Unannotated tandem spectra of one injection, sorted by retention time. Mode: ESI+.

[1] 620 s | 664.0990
M/Z = 664.0985,563.3639,505.3264,491.3061,461.2835,447.2842,433.2681,389.2414,175.1298,157.1190,133.0830,117.0875,115.0712,99.0770
Abundance = 100,5,6,5,5,10,6,5,7,6,7,8,6,8

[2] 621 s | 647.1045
M/Z = 644.7532,644.4176,644.0890,593.3773,535.3353,477.2949,447.2811,419.2537,395.2436,389.2452,233.1690,175.1301,117.0884,115.0723
Abundance = 87,86,67,40,53,52,45,47,41,59,66,76,100,72

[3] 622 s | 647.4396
M/Z = 644.4104,621.4009,505.3260,447.2793,433.2696,405.2365,389.2408,375.2302,361.2106,233.1695,175.1300,157.1204,133.0833,117.0888
Abundance = 31,43,48,61,42,37,60,33,40,42,57,36,36,100

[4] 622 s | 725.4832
M/Z = 725.4804,723.4620,722.4621,722.1302,505.3159,389.2390,233.1696,175.1292,157.1184,133.0829,117.0884,115.0730,108.0830,87.0417
Abundance = 100,23,74,44,26,26,33,56,31,37,60,23,22,34

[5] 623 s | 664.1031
M/Z = 664.0987,621.4047,563.3593,505.3224,493.2892,461.2837,447.2826,432.2571,389.2390,380.2378,177.1095,175.1283,117.0890,99.0771
Abundance = 100,6,7,9,7,6,10,9,8,6,6,10,9,6

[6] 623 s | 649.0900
M/Z = 649.0882,647.4180,621.4077,563.3640,505.3243,449.2621,447.2851,391.2206,389.2428,380.2361,175.1318,157.1184,117.0888,99.0784
Abundance = 100,4,3,5,5,3,8,4,5,4,5,4,7,4

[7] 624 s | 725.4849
M/Z = 725.4794,722.7970,722.4609,722.1300,563.3607,447.2873,409.2636,233.1704,175.1279,157.1207,133.0821,117.0878,115.0720,99.0782
Abundance = 100,22,29,23,21,21,30,26,33,30,32,54,31,33

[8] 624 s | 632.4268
M/Z = 630.0751,629.7501,629.4083,621.4016,563.3629,477.2997,447.2827,405.2354,389.2444,388.2352,233.1707,133.0826,117.0882,115.0725
Abundance = 35,56,66,54,39,36,72,33,45,40,38,54,100,34

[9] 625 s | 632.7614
M/Z = 607.3866,563.3656,549.3549,505.3245,504.3156,447.2810,446.2715,433.2670,417.2516,389.2385,233.1700,175.1290,157.1181,117.0877
Abundance = 46,56,47,75,59,100,52,49,53,72,60,79,55,73

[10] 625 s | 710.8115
M/Z = 708.1271,707.7844,707.4664,593.3690,579.3643,493.2838,446.2708,233.1676,175.1284,157.1183,133.0835,117.0886,115.0721,99.0781
Abundance = 55,100,78,41,50,44,41,71,81,45,70,100,53,78

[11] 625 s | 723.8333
M/Z = 722.1263,721.7918,721.4587,679.4503,621.3997,563.3621,505.3228,447.2803,233.1696,186.1206,175.1287,157.1198,117.0884,115.0742
Abundance = 40,70,58,37,27,43,41,31,52,35,53,34,100,27

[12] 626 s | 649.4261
M/Z = 649.4224,623.3868,621.3986,565.3490,563.3618,505.3233,497.3115,468.2906,447.2834,389.2435,381.2274,333.1799,157.1202,117.0875
Abundance = 100,6,8,6,8,10,6,10,14,9,5,6,7,8

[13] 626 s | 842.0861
M/Z = 737.4869,679.4467,621.4025,563.3622,505.3228,447.2836,389.2425,233.1714,186.1204,175.1290,157.1183,157.1002,117.0879,99.0777
Abundance = 56,65,75,66,57,69,65,57,40,68,44,37,100,38

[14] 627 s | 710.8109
M/Z = 708.1216,707.7892,707.4573,707.1248,463.2744,233.1725,175.1304,157.1204,133.0836,117.0870,115.0728,99.0780,89.0564,87.0424
Abundance = 51,62,52,60,34,40,75,44,53,100,36,38,40,35

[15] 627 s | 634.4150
M/Z = 634.4128,621.4022,563.3605,521.3169,505.3280,504.3220,503.3090,475.2937,463.2794,447.2821,446.2723,389.2401,117.0884,99.0778
Abundance = 100,4,3,3,4,3,3,4,4,5,5,4,4,3

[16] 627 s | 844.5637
M/Z = 844.5641,790.5120,737.4870,679.4437,621.4000,563.3643,505.3255,447.2843,389.2405,233.1707,186.1196,175.1293,157.0993,117.0876
Abundance = 100,5,7,7,8,10,10,11,7,4,6,7,4,7

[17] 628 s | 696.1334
M/Z = 693.4462,693.1162,692.7745,681.4275,579.3558,535.3316,419.2547,233.1691,190.8983,175.1292,133.0834,117.0876,99.0780,87.0412
Abundance = 95,100,42,27,27,31,33,37,27,58,37,55,41,37

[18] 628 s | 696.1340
M/Z = 693.4451,693.1140,692.7812,579.3615,477.2930,405.2350,233.1715,190.8973,175.1290,157.1207,133.0833,117.0879,115.0728,89.0590
Abundance = 73,93,51,35,38,46,53,60,82,35,41,100,62,35

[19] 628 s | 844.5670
M/Z = 844.5630,737.4868,679.4427,622.4041,621.4043,563.3629,505.3223,447.2831,389.2433,233.1689,215.1395,186.1209,175.1297,117.0883
Abundance = 100,7,10,4,8,10,8,9,6,4,4,7,6,10

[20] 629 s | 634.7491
M/Z = 634.7476,621.4045,563.3655,505.3237,475.2915,447.2813,446.2757,409.2577,405.2357,389.2434,388.2375,175.1320,157.1183,117.0885
Abundance = 100,9,8,11,7,16,5,6,5,12,7,9,6,11

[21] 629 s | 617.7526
M/Z = 615.5692,563.3680,558.0033,539.9949,505.3271,477.9790,477.2889,475.9821,447.2856,419.2487,393.9608,389.2396,175.1302,117.0895
Abundance = 64,24,30,100,30,46,21,18,28,23,25,18,27,29

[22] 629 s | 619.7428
M/Z = 619.7383,593.3750,558.0024,539.9934,505.3233,477.9779,475.9842,455.9747,447.2797,419.2546,415.9597,389.2400,175.1298,117.0882
Abundance = 100,4,12,41,5,12,5,7,9,5,4,6,5,10

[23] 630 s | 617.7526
M/Z = 615.5670,558.0035,539.9959,505.3257,477.9756,455.9736,453.2834,447.2836,419.2509,389.2440,313.1927,175.1285,117.0881,115.0728
Abundance = 47,36,100,30,32,20,17,22,20,23,18,24,29,17

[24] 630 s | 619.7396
M/Z = 619.7380,616.5734,558.0041,539.9932,505.3242,477.9774,475.9830,455.9797,447.2822,413.9671,393.9609,389.2440,175.1298,117.0885
Abundance = 100,6,12,43,6,17,8,5,6,7,7,6,4,6

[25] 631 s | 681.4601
M/Z = 679.4402,678.9239,678.7750,678.4385,678.1080,491.3075,477.2907,419.2505,405.2404,177.1087,175.1306,157.1185,117.0876,115.0743
Abundance = 85,32,66,100,31,34,34,30,32,30,49,33,61,33

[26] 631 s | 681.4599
M/Z = 679.4431,678.7696,678.4436,678.1067,667.4129,651.4199,637.4048,505.3286,405.2407,233.1703,175.1277,157.1177,117.0884,115.0725
Abundance = 81,46,100,61,40,40,46,47,44,44,58,65,97,55

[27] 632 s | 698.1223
M/Z = 698.1201,679.4424,563.3624,512.3182,505.3180,454.2778,447.2846,425.2557,389.2404,175.1287,157.1181,133.0822,117.0889,99.0763
Abundance = 100,8,7,7,10,9,10,9,7,9,7,9,13,8

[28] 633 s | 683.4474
M/Z = 683.4460,679.4440,621.4034,609.3736,563.3625,460.2896,447.2792,389.2432,186.1197,175.1301,157.1205,133.0848,117.0883,99.0789
Abundance = 100,7,4,4,6,4,9,6,5,7,6,4,9,7

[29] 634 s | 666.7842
M/Z = 664.1020,663.7686,663.4320,637.3937,621.4081,535.3323,505.3246,389.2400,361.2098,233.1707,175.1289,157.1184,117.0884,99.0781
Abundance = 46,97,59,35,35,50,35,40,36,41,100,45,91,35

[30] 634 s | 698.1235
M/Z = 698.1199,679.4468,653.3944,621.4053,563.3682,505.3182,447.2847,389.2410,380.2396,233.1689,175.1280,133.0816,117.0889,115.0733
Abundance = 100,7,7,11,9,7,11,11,6,7,8,8,11,7

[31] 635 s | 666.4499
M/Z = 664.0975,663.7635,663.4260,621.4042,563.3649,505.3261,491.3076,447.2845,389.2402,175.1292,117.0880,115.0722,99.0777,87.0416
Abundance = 45,49,84,40,41,56,42,67,52,90,100,46,38,48

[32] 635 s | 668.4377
M/Z = 668.4351,505.3255,477.2896,468.2893,447.2865,446.2799,431.2694,389.2420,175.1290,157.1187,117.0874,115.0714,87.0422,81.0289
Abundance = 100,5,3,3,4,3,3,5,5,3,6,4,3,3

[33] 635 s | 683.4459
M/Z = 683.4451,679.4459,621.4005,563.3633,505.3237,461.2842,447.2852,389.2395,175.1294,157.1182,151.0811,133.0835,117.0878,99.0784
Abundance = 100,7,7,6,9,6,6,6,6,7,6,7,6,5

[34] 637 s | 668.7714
M/Z = 668.7699,563.3647,505.3193,497.3101,449.2628,447.2834,438.2762,405.2360,391.2203,389.2414,380.2390,175.1305,157.1191,117.0883
Abundance = 100,7,5,6,5,10,4,4,4,6,5,6,5,10

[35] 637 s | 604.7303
M/Z = 604.7280,602.5200,601.5159,563.3624,549.3415,505.3187,491.3028,460.7937,447.2859,433.2632,389.2458,380.2446,157.1222,99.0792
Abundance = 100,3,3,4,4,5,4,3,5,5,7,3,2,4

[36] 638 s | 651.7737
M/Z = 648.7464,637.3952,621.4017,563.3647,505.3206,463.2847,447.2825,417.2569,405.2364,389.2386,233.1711,175.1297,157.1190,117.0885
Abundance = 41,50,57,66,59,42,87,46,57,44,49,50,59,100

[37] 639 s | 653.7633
M/Z = 653.7596,651.4138,637.3952,621.4022,563.3645,535.3318,505.3180,447.2837,419.2527,405.2369,389.2393,175.1288,117.0886,115.0733
Abundance = 100,3,3,4,5,2,4,6,3,3,3,3,6,3

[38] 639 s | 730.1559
M/Z = 727.4662,727.1415,726.8036,726.4883,726.1529,725.4487,681.4274,419.2487,233.1711,175.1290,157.1185,133.0828,117.0872,99.0777
Abundance = 54,54,66,100,25,17,17,17,18,21,20,20,36,20

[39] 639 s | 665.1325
M/Z = 663.4286,663.0994,662.7499,623.3870,621.4039,563.3633,505.3223,449.2596,447.2816,439.2718,389.2434,175.1304,157.1193,117.0882
Abundance = 58,41,56,40,45,70,56,41,64,41,59,56,41,100

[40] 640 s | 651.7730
M/Z = 648.7516,637.3980,621.3989,563.3674,505.3239,463.2786,447.2823,417.2576,405.2371,389.2384,388.2361,233.1680,175.1302,117.0881
Abundance = 40,53,49,63,76,62,93,50,48,65,46,42,75,100

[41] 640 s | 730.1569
M/Z = 727.4653,727.1422,726.8076,726.4800,726.1537,679.4373,505.3212,233.1708,177.1068,175.1290,157.1182,133.0827,117.0879,99.0785
Abundance = 27,49,77,100,21,19,26,22,21,31,29,32,48,20

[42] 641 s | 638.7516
M/Z = 638.7493,621.4064,563.3610,505.3224,453.2841,447.2820,419.2515,389.2448,361.2093,233.1709,175.1299,117.0886,115.0731,99.0772
Abundance = 100,8,6,6,6,7,5,7,4,5,5,9,6,5

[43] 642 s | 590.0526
M/Z = 590.0522,588.5359,587.5339,563.3630,505.3228,467.2950,447.2837,438.2769,409.2599,389.2436,380.2374,331.2064,313.1942,310.3023
Abundance = 100,10,33,5,5,3,7,3,4,5,4,4,3,5

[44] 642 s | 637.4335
M/Z = 635.1523,634.4097,634.0754,621.4017,563.3629,505.3210,453.2856,447.2828,424.2636,419.2520,389.2381,233.1717,175.1292,117.0889
Abundance = 51,51,41,59,51,60,40,62,53,79,84,40,55,100

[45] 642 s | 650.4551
M/Z = 637.3973,621.4018,563.3648,521.3181,505.3223,475.2937,447.2838,446.2749,389.2415,347.1957,313.1926,233.1685,175.1270,117.0874
Abundance = 57,63,73,49,87,52,79,70,63,44,50,49,75,100

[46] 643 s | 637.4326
M/Z = 634.4124,621.4010,593.3716,563.3621,505.3236,477.2919,447.2851,424.2620,419.2523,409.2557,389.2423,175.1286,117.0885,115.0730
Abundance = 58,65,41,48,76,47,63,51,69,40,62,53,100,41

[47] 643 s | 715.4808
M/Z = 712.4580,712.1237,679.4410,621.4016,563.3582,447.2813,438.2814,389.2432,233.1692,177.1109,175.1288,133.0831,117.0887,87.0411
Abundance = 61,43,42,38,46,41,36,38,36,39,64,49,100,37

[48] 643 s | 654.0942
M/Z = 654.0950,637.3998,621.4003,563.3655,505.3243,504.3171,475.2978,447.2826,438.2774,417.2537,389.2423,313.1936,233.1698,117.0885
Abundance = 100,6,6,5,7,5,5,10,6,7,7,5,5,7

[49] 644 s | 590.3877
M/Z = 590.3867,588.5389,587.5359,587.4055,563.3606,505.3237,447.2837,438.2751,390.2400,389.2457,380.2355,371.2343,310.3008,117.0886
Abundance = 100,34,63,3,5,6,5,3,3,8,3,3,5,4

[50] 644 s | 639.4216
M/Z = 639.4198,621.4036,563.3596,505.3221,477.2903,453.2841,447.2827,424.2619,419.2520,409.2614,395.2414,389.2429,175.1275,117.0891
Abundance = 100,8,5,6,5,6,6,5,6,5,5,6,5,6

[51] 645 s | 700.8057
M/Z = 698.4470,698.1226,697.7828,697.4483,695.4376,447.2801,446.2747,388.2361,175.1283,157.1181,133.0826,117.0883,115.0718,99.0773
Abundance = 61,58,74,83,43,48,42,40,100,38,48,72,44,51

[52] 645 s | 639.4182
M/Z = 639.4171,621.3962,563.3629,535.3281,505.3223,482.3014,453.2821,447.2827,424.2635,419.2511,389.2410,361.2093,175.1274,117.0875
Abundance = 100,5,4,5,7,4,4,8,5,5,6,6,4,6

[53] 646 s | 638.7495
M/Z = 638.7495,621.3986,593.3727,563.3615,535.3275,505.3214,477.2877,453.2837,447.2803,419.2535,395.2416,389.2411,175.1282,117.0888
Abundance = 100,4,4,5,4,4,3,3,6,4,3,4,4,5

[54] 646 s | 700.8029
M/Z = 698.4399,698.1183,697.7809,697.4548,621.4010,563.3665,447.2773,233.1695,175.1292,157.1203,133.0845,117.0874,99.0777,87.0408
Abundance = 48,51,64,60,43,66,51,54,87,66,47,100,48,45

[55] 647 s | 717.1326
M/Z = 717.1301,679.4402,621.3979,563.3620,505.3228,447.2803,438.2751,425.2538,409.2601,389.2409,177.1085,175.1286,117.0875,115.0720
Abundance = 100,8,6,6,8,6,4,4,4,5,4,6,10,3

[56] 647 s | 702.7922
M/Z = 702.7903,679.4432,621.3972,563.3598,505.3191,461.2830,460.2877,447.2802,438.2791,389.2427,157.1194,133.0815,117.0871,99.0780
Abundance = 100,4,5,4,6,6,4,5,4,6,4,5,8,6

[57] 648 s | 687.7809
M/Z = 687.7810,651.4102,621.4042,549.3464,535.3298,505.3178,482.3001,453.2809,419.2502,233.1692,190.8983,117.0870,115.0715,89.0570
Abundance = 100,3,3,3,4,4,4,3,3,4,7,6,5,3

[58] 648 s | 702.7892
M/Z = 702.7904,679.4427,621.4026,505.3213,461.2834,447.2825,409.2571,403.2367,389.2404,175.1268,157.1183,117.0873,99.0775,89.0561
Abundance = 100,6,4,5,4,6,5,5,7,5,6,9,5,4

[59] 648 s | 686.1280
M/Z = 683.4403,683.1086,682.7769,679.4406,665.4273,651.4113,593.3716,563.3624,477.2917,447.2827,417.2555,391.2231,190.8973,117.0875
Abundance = 100,78,48,55,52,46,47,58,46,61,54,45,92,77

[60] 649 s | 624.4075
M/Z = 624.4070,622.0124,558.0038,539.9924,477.9763,475.9831,455.9749
Abundance = 33,100,4,9,4,2,2

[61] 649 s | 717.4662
M/Z = 717.4653,711.4334,679.4397,621.4025,563.3576,505.3193,467.2987,447.2830,438.2782,409.2580,389.2387,233.1701,175.1288,117.0873
Abundance = 100,6,10,12,10,9,7,8,11,8,10,7,11,13

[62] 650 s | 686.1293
M/Z = 683.4408,683.1083,679.4476,497.3083,447.2845,433.2661,389.2425,190.8966,175.1286,157.1182,117.0877,115.0725,99.0780,87.0413
Abundance = 44,49,31,40,43,34,40,54,60,33,100,41,32,33

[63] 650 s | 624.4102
M/Z = 624.4078,622.0124,621.3988,563.3582,558.0004,539.9916,505.3203,477.9770,475.9791,455.9732,447.2794,413.9627,402.2483,117.0881
Abundance = 50,100,3,2,4,8,2,3,3,2,2,2,2,3

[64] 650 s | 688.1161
M/Z = 688.1156,563.3618,505.3176,497.3097,468.2855,447.2810,439.2665,410.2502,389.2410,190.8988,175.1280,117.0876,115.0716,99.0782
Abundance = 100,5,6,6,6,8,6,5,9,7,9,7,6,6

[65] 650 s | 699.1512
M/Z = 697.4474,697.1126,696.7763,679.4388,621.4011,563.3632,519.3210,505.3185,447.2818,432.2599,409.2573,389.2374,175.1288,117.0871
Abundance = 43,73,45,49,45,63,47,53,50,49,37,49,55,100

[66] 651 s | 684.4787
M/Z = 682.7782,681.4359,679.4377,621.4029,563.3615,505.3214,497.3072,449.2589,447.2792,439.2642,409.2574,389.2425,175.1290,117.0884
Abundance = 65,76,65,59,68,79,62,86,71,80,61,73,74,100

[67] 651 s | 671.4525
M/Z = 668.7648,668.4339,668.0953,621.4005,563.3606,505.3228,447.2825,389.2418,233.1674,175.1283,157.1193,117.0870,115.0729,99.0778
Abundance = 71,92,100,43,33,32,52,33,35,61,38,57,36,40

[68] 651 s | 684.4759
M/Z = 682.4349,681.4245,679.4411,621.4025,507.3025,505.3222,447.2781,439.2686,409.2570,389.2380,190.8972,186.1186,175.1289,117.0868
Abundance = 70,97,79,79,59,87,90,64,58,82,57,69,100,96

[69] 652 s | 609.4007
M/Z = 609.3971,563.3629,505.3214,467.2952,448.2829,447.2774,438.2758,409.2577,389.2433,310.3063,233.1693,175.1289,117.0876,107.9638
Abundance = 100,4,5,4,4,5,5,4,6,3,3,3,5,4

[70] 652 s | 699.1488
M/Z = 697.4462,697.1103,696.7769,679.4426,667.4050,621.4064,505.3178,461.2802,447.2812,432.2566,377.2061,175.1292,117.0879,99.0772
Abundance = 67,100,97,83,56,59,86,73,88,69,66,56,88,58

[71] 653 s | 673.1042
M/Z = 673.1038,621.4012,563.3569,505.3185,504.3185,463.2758,447.2844,446.2740,417.2537,405.2327,389.2394,388.2338,175.1286,117.0884
Abundance = 100,3,3,4,3,3,6,4,3,3,3,3,3,4

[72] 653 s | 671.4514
M/Z = 668.4342,621.4031,563.3604,504.3087,463.2751,447.2770,438.2783,417.2541,405.2342,389.2392,175.1280,157.1178,117.0877,99.0781
Abundance = 69,70,51,44,48,81,49,46,44,68,82,51,100,46

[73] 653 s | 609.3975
M/Z = 609.3970,563.3597,505.3203,496.3151,467.2925,447.2809,438.2756,409.2545,389.2425,380.2367,331.1991,313.1919,175.1295,117.0866
Abundance = 100,6,5,3,3,9,5,6,6,3,3,3,4,3

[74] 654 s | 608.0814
M/Z = 563.3594,505.3178,496.3173,467.2966,447.2791,438.2758,409.2565,390.2435,389.2408,351.2163,313.1919,282.2745,175.1285,117.0858
Abundance = 51,65,29,31,100,33,40,23,47,21,22,20,33,43

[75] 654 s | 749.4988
M/Z = 746.8144,746.4758,746.1451,745.8071,563.3439,395.2401,233.1715,175.1277,157.1158,133.0820,117.0869,115.0695,99.0759,89.0561
Abundance = 48,76,91,35,36,36,41,41,44,66,100,48,46,35

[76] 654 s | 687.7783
M/Z = 687.7789,681.4170,679.4429,621.3976,563.3602,505.3210,497.3069,468.2872,447.2832,410.2437,389.2386,380.2353,190.8961,117.0875
Abundance = 100,5,6,4,4,5,4,4,6,4,5,4,4,6

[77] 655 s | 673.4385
M/Z = 673.4387,621.3986,579.3583,563.3569,505.3237,504.3140,475.2932,447.2760,446.2771,409.2516,405.2357,389.2390,157.1012,117.0870
Abundance = 100,5,4,5,6,4,5,7,7,4,6,6,4,7

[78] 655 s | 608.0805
M/Z = 563.3632,525.3347,505.3194,467.2969,448.2837,447.2807,438.2780,409.2550,389.2399,380.2346,313.1907,175.1281,157.1013,117.0872
Abundance = 82,44,67,62,55,100,68,42,83,55,65,47,39,73

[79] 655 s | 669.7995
M/Z = 637.3987,621.4027,579.3530,563.3604,521.3150,505.3206,504.3182,447.2761,446.2765,405.2335,389.2411,175.1276,117.0872,115.0718
Abundance = 81,75,66,80,53,66,51,65,67,53,71,58,100,58

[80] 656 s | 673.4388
M/Z = 673.4387,621.3964,563.3613,505.3182,504.3142,475.2930,467.2970,447.2792,446.2737,438.2771,417.2530,409.2589,389.2405,117.0888
Abundance = 100,4,6,6,4,4,4,8,6,5,4,4,6,6

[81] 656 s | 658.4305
M/Z = 658.4286,651.4091,621.3948,482.3039,477.2888,447.2798,438.2762,424.2623,419.2495,389.2415,366.2198,361.2089,175.1294,117.0868
Abundance = 100,4,4,3,3,5,3,4,4,4,3,3,3,5

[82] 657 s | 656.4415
M/Z = 653.4211,651.4143,621.3983,563.3585,511.3198,505.3219,477.2899,447.2800,424.2614,419.2512,233.1681,175.1277,157.1184,117.0880
Abundance = 49,51,51,43,37,42,36,100,38,35,41,49,40,72

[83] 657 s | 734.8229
M/Z = 732.1390,731.8048,731.4702,709.4578,665.4249,621.4039,504.3110,453.2828,447.2870,233.1711,175.1283,157.1177,117.0880,99.0767
Abundance = 52,100,50,27,30,28,28,28,30,38,43,32,53,30

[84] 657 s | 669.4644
M/Z = 637.3984,621.4020,579.3566,563.3582,505.3200,504.3168,475.2944,447.2810,446.2715,417.2524,389.2379,347.1929,175.1292,117.0871
Abundance = 66,64,82,82,56,71,63,100,69,68,71,53,59,85

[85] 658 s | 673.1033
M/Z = 673.1028,621.3969,563.3579,505.3201,504.3116,475.2935,463.2751,447.2796,446.2701,438.2758,389.2421,380.2359,175.1285,117.0871
Abundance = 100,3,3,4,3,4,3,6,3,3,4,4,4,5

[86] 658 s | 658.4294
M/Z = 658.4272,621.4035,563.3577,477.2896,453.7834,453.2819,447.2801,419.2508,409.2522,395.2398,389.2381,361.2094,175.1277,117.0870
Abundance = 100,4,3,3,3,4,6,4,3,3,4,3,3,4

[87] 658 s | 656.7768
M/Z = 651.4086,621.3975,563.3629,535.3301,505.3219,482.2986,477.2896,453.2801,447.2823,424.2631,419.2525,389.2394,175.1282,117.0869
Abundance = 100,65,97,80,77,66,70,84,93,78,62,61,89,73

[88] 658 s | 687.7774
M/Z = 687.7775,686.1866,679.4403,526.3269,505.3165,468.2885,467.2969,447.2784,439.2661,410.2424,409.2539,381.2260,190.8969,186.1177
Abundance = 100,7,4,4,5,5,4,5,4,4,4,4,11,5

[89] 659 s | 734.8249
M/Z = 731.8077,731.4620,731.1315,447.2802,432.2644,425.2492,389.2371,175.1275,173.0952,157.1159,117.0876,115.0724,99.0776,89.0570
Abundance = 61,45,56,53,43,48,41,71,41,40,100,54,69,45

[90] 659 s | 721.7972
M/Z = 721.7971,695.4307,651.4094,453.2793,447.2810,438.2731,424.2581,417.2548,175.1276,157.1155,133.0821,117.0877,115.0732,99.0772
Abundance = 100,4,4,4,4,4,4,3,5,5,4,7,4,7

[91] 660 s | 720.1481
M/Z = 717.7947,717.4553,717.1223,716.7888,505.3147,504.3063,447.2773,438.2752,424.2630,380.2334,233.1684,175.1265,157.1173,117.0869
Abundance = 38,53,100,59,48,37,44,38,40,39,53,48,61,70

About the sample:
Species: Rattus norvegicus
Mass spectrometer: impact
Run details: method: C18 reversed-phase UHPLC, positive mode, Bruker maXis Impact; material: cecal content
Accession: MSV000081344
